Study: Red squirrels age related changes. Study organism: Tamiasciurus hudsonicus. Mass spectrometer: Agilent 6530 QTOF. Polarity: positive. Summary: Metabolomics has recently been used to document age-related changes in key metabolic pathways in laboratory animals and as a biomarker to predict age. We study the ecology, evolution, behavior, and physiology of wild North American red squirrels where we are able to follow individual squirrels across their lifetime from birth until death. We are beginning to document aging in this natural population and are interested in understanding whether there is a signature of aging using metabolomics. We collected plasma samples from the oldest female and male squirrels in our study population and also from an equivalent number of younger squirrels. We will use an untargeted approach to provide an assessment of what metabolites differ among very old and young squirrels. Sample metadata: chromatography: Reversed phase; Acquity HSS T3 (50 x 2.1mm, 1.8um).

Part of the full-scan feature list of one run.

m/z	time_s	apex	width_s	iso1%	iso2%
344.279	1069	3.5e3	6	25	-
317.176	1070	4.7e3	3	29	-
313.238	1071	6.3e3	5	19	-
289.143	1071	4.8e3	6	18	-
205.615	1071	3.3e3	5	32	-
185.104	1072	4.6e3	5	-	-
143.959	1073	7.0e3	11	-	-
432.312	1075	1.5e4	5	33	8
414.301	1075	1.3e4	5	27	6
472.304	1075	6.9e3	5	33	-
823.413	1077	4.5e3	5	-	-
593.262	1077	1.1e4	4	34	10
285.139	1077	3.3e3	7	-	-
823.301	1078	5.8e3	12	-	-
823.045	1078	4.4e3	6	78	-
941.055	1078	3.3e3	7	-	-
823.174	1078	5.5e3	10	-	-
940.907	1078	4.2e3	10	-	-
823.056	1078	4.1e3	11	-	-
940.491	1078	4.1e3	13	-	-
940.768	1079	5.5e3	11	-	-
823.428	1079	4.8e3	2	-	-
940.631	1079	5.1e3	14	-	-
221.152	1079	3.6e3	6	-	-
182.985	1080	9.7e3	594	-	-
143.991	1080	3.0e3	7	-	-
393.226	1081	3.7e3	5	33	-
519.331	1082	6.7e3	5	33	-
409.259	1082	5.2e3	5	26	7
479.338	1082	4.4e3	5	39	-
237.152	1082	3.3e3	7	-	-
195.103	1083	5.3e3	24	-	-
277.143	1083	4.0e3	5	-	-
356.280	1083	8.7e3	6	29	-
185.104	1092	4.4e3	6	15	-
331.249	1092	1.3e4	5	21	-
295.226	1092	4.6e3	5	21	-
313.238	1093	3.8e3	6	28	-
257.115	1093	3.7e3	6	25	-
489.248	1095	3.4e3	5	37	-
186.985	1095	3.0e3	40	-	-
225.148	1095	6.1e3	10	-	-
387.254	1095	6.0e3	4	28	9
409.236	1095	4.7e3	5	29	-
279.158	1098	4.0e3	4	22	-
315.124	1099	1.5e4	5	22	-
651.219	1099	7.2e3	4	42	13
332.150	1099	4.6e3	5	-	-
197.552	1099	3.7e3	4	27	-
239.162	1100	1.8e4	5	14	-
111.118	1100	4.4e3	5	-	-
199.169	1100	3.6e3	6	23	-
519.329	1102	3.2e3	5	36	-
497.347	1102	3.2e3	5	35	-
126.978	1104	8.8e3	468	-	-
750.166	1105	4.8e3	5	124	-
563.248	1105	3.1e3	6	23	-
750.416	1105	7.1e3	6	60	-
335.221	1107	4.2e3	7	26	-
357.205	1108	1.2e4	6	21	-
655.237	1110	3.0e3	5	41	-
583.256	1111	3.7e3	6	50	17
407.240	1111	3.0e3	6	29	22
273.111	1111	4.3e3	4	-	-
195.137	1112	1.2e4	5	15	-
254.085	1113	4.2e3	5	21	-
285.105	1113	6.7e3	5	-	-
238.113	1113	4.8e3	5	-	-
295.113	1114	3.3e3	6	-	-
446.254	1115	4.0e3	5	36	-
432.239	1115	1.8e4	5	27	6
460.269	1115	4.7e3	6	-	-
453.170	1115	3.8e3	5	35	18
284.130	1118	3.2e3	5	-	-
284.127	1119	3.8e3	6	-	-
143.961	1120	8.0e3	93	-	-
456.333	1120	7.1e3	5	28	-
158.998	1122	1.1e4	414	-	-
407.244	1122	4.2e3	5	25	-
167.014	1123	6.4e3	127	-	-
363.213	1124	3.5e3	6	27	-
583.756	1125	1.3e4	4	15	-
605.238	1125	3.3e3	5	38	-
645.288	1125	3.1e3	6	43	19
333.205	1125	1.8e4	5	20	-
311.221	1125	3.2e3	6	-	-
116.986	1126	4.8e3	252	-	-
140.994	1126	3.1e3	19	-	-
317.212	1127	3.1e3	17	29	-
195.130	1128	3.6e3	3	-	-
521.275	1129	3.5e3	5	37	-
523.287	1130	6.3e3	4	29	12
448.306	1131	7.8e3	4	30	9
363.214	1131	3.8e3	5	25	-
269.140	1132	5.5e3	5	18	-
529.205	1132	5.0e3	5	32	-
209.118	1132	1.1e4	5	15	-
461.217	1132	3.7e3	5	26	-
174.560	1133	8.1e3	5	18	-
152.565	1133	6.5e3	5	32	-
364.085	1133	3.8e3	5	-	-
354.080	1133	3.6e3	4	31	-
353.092	1133	3.3e3	5	-	-
358.295	1134	1.0e4	6	23	-
143.963	1134	7.9e3	7	-	-
155.143	1134	8.2e3	5	-	-
237.147	1135	2.1e4	5	14	-
215.165	1135	6.4e3	5	17	-
144.019	1135	3.9e3	4	-	-
265.148	1136	3.5e3	3	21	-
149.023	1136	1.9e4	5	10	-
370.295	1137	5.4e3	5	-	-
139.966	1137	3.0e3	68	-	-
295.227	1138	8.4e3	8	23	-
829.806	1138	4.2e3	8	-	-
375.215	1140	1.2e4	8	-	-
185.104	1140	6.4e3	7	-	-
948.212	1140	4.2e3	26	-	-
313.238	1141	9.4e3	7	20	-
369.200	1141	4.5e3	6	-	-
829.932	1141	3.7e3	22	-	-
191.180	1142	1.5e4	5	16	-
209.190	1142	1.2e4	4	17	-
223.205	1142	8.5e3	5	-	-
153.128	1142	6.5e3	4	12	-
948.353	1142	3.6e3	24	-	-
244.228	1142	3.5e3	4	-	-
829.558	1142	3.3e3	17	78	-
135.117	1142	6.7e3	5	17	-
381.206	1143	3.7e3	7	-	-
947.923	1144	3.2e3	19	-	-
335.222	1144	1.3e4	6	22	-
286.112	1144	8.7e3	5	-	-
343.112	1144	6.7e3	5	30	70
291.095	1144	6.5e3	4	-	-
302.085	1144	4.9e3	5	23	-
226.112	1144	4.6e3	4	40	-
451.217	1144	4.4e3	4	36	-
327.140	1144	3.9e3	5	23	-
144.061	1144	3.0e3	4	-	-
357.205	1145	1.9e4	5	23	-
143.560	1145	1.5e4	5	-	-
479.338	1145	1.0e4	5	32	9
233.154	1145	9.2e3	5	-	-
229.120	1145	7.6e3	5	-	-
333.104	1145	7.4e3	5	26	-
251.106	1145	4.1e3	4	-	-
161.132	1145	3.8e3	5	-	-
318.137	1145	3.2e3	6	-	-
461.328	1145	3.1e3	4	39	-
255.137	1145	1.5e4	5	19	-
519.330	1145	1.2e4	5	34	7
520.328	1145	3.9e3	6	23	-
309.131	1145	3.5e3	7	-	-
359.221	1146	8.5e3	7	25	11
265.178	1147	5.2e3	9	25	-
829.685	1147	3.7e3	20	-	-
948.071	1147	3.5e3	18	-	-
301.216	1147	3.1e3	6	-	-
488.299	1147	1.7e4	5	32	7
448.307	1148	1.5e4	5	30	-
430.296	1148	6.6e3	5	28	-
252.636	1148	6.1e3	4	-	-
328.231	1148	4.9e3	5	31	-
399.216	1148	4.7e3	11	22	-
387.196	1150	9.2e3	5	22	-
409.177	1150	1.3e4	5	23	-
394.295	1151	4.2e3	5	32	-
409.251	1151	4.2e3	4	26	-
365.278	1153	9.6e3	5	22	-
377.231	1153	7.4e3	6	22	-
535.291	1154	5.3e3	5	35	-
257.228	1154	5.0e3	6	-	-
257.226	1155	4.4e3	6	-	-
432.312	1156	3.3e3	6	-	-
209.190	1157	8.5e3	5	21	-
153.127	1157	4.8e3	5	15	-
191.179	1157	1.3e4	5	17	-
135.117	1157	6.1e3	5	15	-
223.205	1157	5.8e3	5	21	-
143.993	1159	3.4e3	5	-	-
375.215	1161	7.9e3	4	23	-
233.190	1161	5.0e3	5	21	-
281.176	1162	4.9e3	5	21	-
299.163	1163	1.0e4	5	19	-
377.229	1163	6.7e3	6	25	-
304.231	1163	4.9e3	5	30	-
431.243	1163	5.0e3	6	-	-
143.994	1167	3.5e3	6	-	-
437.195	1168	3.4e3	5	35	-
273.184	1168	3.1e3	7	24	-
375.214	1169	6.3e3	5	25	-
357.279	1169	1.2e4	5	29	-
375.286	1169	3.8e3	5	23	-
312.160	1170	6.0e3	4	-	-
293.209	1170	4.3e3	5	29	-
333.204	1171	3.1e3	25	-	-
331.189	1171	1.7e4	4	23	-
409.257	1171	1.5e4	8	24	6
309.207	1171	1.2e4	5	20	9
235.167	1172	3.2e3	6	23	-
626.354	1173	7.4e3	5	34	17
275.646	1174	3.2e3	6	-	-
512.335	1174	1.8e4	5	29	7
534.317	1174	4.6e3	5	31	-
367.246	1175	4.3e3	5	-	-
383.221	1175	1.2e4	22	27	-
458.348	1176	8.7e3	5	26	-
128.988	1176	6.4e3	414	-	-
325.215	1176	3.9e3	15	33	-
637.354	1178	3.3e3	5	32	-
298.274	1179	8.4e3	5	21	-
536.334	1179	4.1e3	6	41	-
334.145	1180	3.5e3	6	-	-
267.195	1180	4.3e3	6	-	-
312.160	1181	1.1e4	6	-	-
267.192	1181	3.5e3	6	-	-
565.306	1181	7.2e3	5	35	13
983.679	1181	4.4e3	4	67	27
301.216	1183	8.7e3	6	22	-
319.227	1183	6.0e3	13	27	15
255.136	1183	5.2e3	4	-	-
233.154	1183	3.7e3	6	-	-
293.209	1184	4.2e3	5	20	-
335.220	1184	9.8e3	6	22	-
357.279	1185	7.1e3	5	31	-
142.966	1185	4.1e3	18	-	-
396.311	1185	6.4e3	5	27	-
99.970	1185	3.2e3	226	-	-
126.979	1186	8.9e3	103	-	-
375.213	1186	3.3e3	17	-	-
291.196	1186	1.7e4	5	27	-
277.182	1186	3.8e3	4	-	-
401.232	1187	3.4e3	14	-	-
479.336	1187	5.1e3	5	34	13
267.194	1187	3.3e3	6	24	-
367.246	1188	4.8e3	10	28	-
501.319	1188	3.0e3	5	-	-
145.955	1188	3.6e3	233	-	-
357.205	1188	3.1e3	12	28	-
143.960	1189	8.8e3	29	-	-
301.142	1189	4.2e3	5	22	-
142.968	1189	3.9e3	25	-	-
143.995	1189	3.6e3	5	-	-
167.014	1190	6.5e3	54	-	-
337.234	1190	4.2e3	7	26	-
325.213	1191	4.6e3	6	-	-
235.170	1191	1.8e4	5	-	-
327.080	1191	1.8e4	5	23	4
221.152	1191	3.2e3	5	-	-
263.165	1192	3.9e3	4	-	-
615.246	1194	2.0e4	4	-	-
599.251	1194	1.0e4	5	38	8
258.280	1194	8.4e3	7	17	-
637.228	1194	7.8e3	5	49	22
186.984	1194	3.4e3	102	-	-
140.993	1195	3.1e3	22	-	-
255.137	1195	6.4e3	4	-	-
233.156	1195	4.6e3	4	-	-
296.223	1198	5.8e3	5	-	-
367.232	1198	3.5e3	5	-	-
389.264	1198	3.0e3	4	32	-
351.213	1199	3.0e3	5	-	-
361.235	1199	5.1e3	7	28	-
558.318	1200	2.3e4	5	31	12
149.023	1200	1.7e4	5	10	-
337.235	1200	4.7e3	6	27	-
391.205	1200	3.3e3	7	-	-
579.294	1200	1.1e4	4	42	-
518.325	1200	7.2e3	5	-	-
453.191	1200	3.8e3	5	32	-
399.216	1200	3.0e3	6	27	-
71.086	1201	3.7e3	5	-	-
445.331	1202	9.9e3	5	28	8
299.120	1202	4.8e3	6	22	-
351.223	1202	4.1e3	5	-	-
597.334	1202	3.5e3	6	-	-
581.289	1202	3.3e3	7	-	-
624.310	1202	3.1e3	6	46	42
961.697	1202	1.5e4	5	63	24
606.332	1202	1.0e4	5	49	14
463.342	1202	8.1e3	5	36	26
622.303	1202	6.1e3	5	40	-
691.446	1202	4.5e3	4	47	15
612.291	1202	3.9e3	6	-	-
526.411	1202	3.7e3	5	33	-
252.129	1203	4.0e3	5	-	-
385.236	1204	8.0e3	15	-	-
330.248	1206	1.0e4	5	23	-
372.311	1206	1.7e4	5	25	-
143.961	1206	8.6e3	21	-	-
359.220	1208	2.0e4	5	24	-
319.226	1208	4.7e3	5	-	-
335.220	1209	1.5e4	7	23	-
184.988	1209	7.8e3	327	-	-
203.180	1209	3.2e3	4	-	-
396.126	1210	6.7e3	3	-	-
204.982	1210	6.5e3	2	-	-
359.137	1210	4.4e3	2	-	-
595.262	1211	1.9e4	11	39	17
374.107	1211	1.6e4	2	-	-
332.118	1211	7.3e3	2	-	-
364.105	1211	5.9e3	3	-	-
330.118	1211	4.7e3	2	-	-
334.116	1211	3.0e3	2	-	-
911.360	1211	7.4e3	9	-	-
464.287	1212	4.1e3	11	-	-
923.390	1212	1.3e4	9	55	22
917.374	1212	6.2e3	9	56	24
583.311	1212	5.2e3	4	-	-
310.210	1212	4.8e3	4	-	-
670.287	1212	4.5e3	6	-	-
618.248	1212	3.4e3	8	51	-
886.384	1213	5.0e3	7	-	-
858.438	1213	1.2e4	7	-	-
877.409	1213	1.0e4	7	46	-
642.256	1213	8.4e3	8	46	-
569.248	1213	7.9e3	6	44	49
617.252	1213	6.1e3	9	-	-
319.127	1213	3.5e3	8	-	-
261.161	1214	9.9e3	3	21	-
563.325	1214	9.1e3	7	42	-
615.236	1214	7.0e3	6	38	-
74.106	1214	5.1e3	4	-	-
912.364	1214	3.7e3	9	-	-
968.317	1214	3.4e3	8	65	62
323.134	1214	1.1e4	4	25	-
647.214	1214	1.0e4	7	49	49
887.388	1214	6.9e3	7	-	-
318.130	1214	6.2e3	3	-	-
646.206	1214	5.1e3	7	-	-
310.214	1214	5.0e3	2	-	-
578.293	1214	3.1e3	6	49	-
857.434	1215	1.7e4	7	-	-
894.385	1215	8.2e3	7	-	-
591.395	1215	2.1e4	5	44	11
461.264	1215	4.7e3	3	30	-
573.382	1216	4.8e3	4	47	-
649.304	1216	3.0e3	7	48	-
438.218	1216	1.3e4	7	28	-
615.345	1216	3.6e3	8	-	-
648.307	1216	3.2e3	4	-	-
560.336	1218	7.6e3	5	34	-
483.134	1218	6.4e3	4	28	-
242.073	1218	5.3e3	4	37	-
598.249	1218	3.7e3	5	-	-
135.020	1218	3.1e3	2	-	-
334.119	1218	3.0e3	4	-	-
599.250	1218	3.0e3	4	-	-
246.009	1218	1.7e4	6	11	-
144.022	1218	9.5e3	6	-	-
332.118	1218	7.3e3	6	-	-
396.126	1218	6.5e3	6	-	-
364.102	1218	5.9e3	6	-	-
349.135	1218	4.6e3	5	-	-
363.115	1218	4.2e3	5	-	-
358.135	1219	1.7e4	7	19	-
374.107	1219	1.5e4	5	25	13
204.982	1219	6.1e3	6	14	-
123.509	1219	4.7e3	6	-	-
405.126	1219	3.0e3	6	-	-
645.310	1219	1.1e4	8	51	61
929.463	1219	5.0e3	7	58	-
644.303	1220	9.1e3	8	-	-
929.469	1220	4.9e3	4	59	-
200.085	1220	3.9e3	7	-	-
663.415	1220	1.2e4	4	40	13
315.175	1220	1.1e4	5	39	-
526.266	1220	7.9e3	5	30	-
139.112	1220	3.9e3	4	-	-
259.111	1220	3.2e3	5	-	-
327.254	1221	2.3e4	5	18	-
345.265	1221	8.9e3	6	-	-
211.137	1221	8.4e3	5	19	-
185.118	1221	8.3e3	5	11	-
157.122	1221	6.2e3	4	-	-
328.257	1221	5.7e3	6	-	-
259.205	1221	4.1e3	5	-	-
113.096	1221	4.0e3	5	-	-
309.240	1221	3.5e3	6	-	-
139.110	1221	3.3e3	5	-	-
625.467	1221	3.2e3	4	-	-
679.386	1221	3.1e3	4	42	68
351.191	1221	1.7e4	5	-	-
367.158	1221	8.6e3	5	25	58
176.097	1221	6.9e3	5	23	-
398.176	1221	5.5e3	5	-	-
669.429	1221	5.4e3	4	46	-
196.610	1221	4.4e3	5	-	-
357.203	1221	4.2e3	6	-	-
183.139	1221	3.6e3	6	-	-
358.293	1221	3.3e3	9	-	-
307.189	1223	3.6e3	5	-	-
352.224	1224	8.4e3	5	28	-
583.289	1224	6.2e3	4	-	-
144.018	1224	5.3e3	6	-	-
221.154	1224	5.3e3	6	-	-
223.134	1224	4.1e3	4	-	-
265.145	1224	1.9e4	4	17	-
391.243	1225	3.7e3	7	-	-
